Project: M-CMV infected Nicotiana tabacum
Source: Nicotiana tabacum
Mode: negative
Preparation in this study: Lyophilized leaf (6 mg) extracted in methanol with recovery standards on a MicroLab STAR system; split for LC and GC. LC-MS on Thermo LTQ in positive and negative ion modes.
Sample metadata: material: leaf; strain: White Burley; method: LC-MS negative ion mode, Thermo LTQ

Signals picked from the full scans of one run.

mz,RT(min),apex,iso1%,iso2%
533.3,4.76,5.3e2,-,-
328.3,4.77,1.2e3,-,-
356.2,4.77,9.3e2,-,-
531.3,4.77,9.0e2,-,-
689.5,4.77,6.7e2,-,-
634.9,4.77,6.2e2,-,-
416.4,4.77,5.1e2,-,-
585.2,4.78,1.5e3,-,-
278.5,4.78,8.5e2,-,-
502.4,4.78,6.3e2,-,-
513.1,4.78,6.2e2,-,-
655.4,4.78,5.9e2,-,-
445.4,4.78,5.7e2,-,-
437.3,4.78,5.3e2,-,-
726.4,4.78,5.1e2,-,-
656.9,4.78,6.9e2,-,-
600.6,4.78,6.2e2,-,-
688.7,4.78,5.9e2,-,-
222.2,4.78,5.8e2,-,-
250.9,4.79,2.3e3,-,-
632.5,4.79,6.4e2,-,-
707.1,4.79,5.6e2,-,-
424.8,4.79,5.6e2,-,-
633.6,4.79,5.1e2,-,-
738.4,4.79,5.1e2,-,-
423.3,4.80,1.4e3,-,-
561.5,4.80,1.1e3,-,-
267.1,4.80,9.0e2,-,-
548.8,4.81,1.0e3,-,-
344.5,4.81,7.3e2,-,-
442.1,4.81,6.6e2,-,-
575.4,4.82,2.4e3,24,24
790.7,4.82,8.7e2,-,-
672.6,4.82,7.3e2,68,-
344.2,4.82,7.1e2,-,-
553.3,4.82,6.2e2,-,-
456.2,4.82,6.1e2,-,-
462.6,4.82,6.0e2,-,-
532.4,4.82,5.7e2,-,-
630.4,4.82,5.1e2,-,-
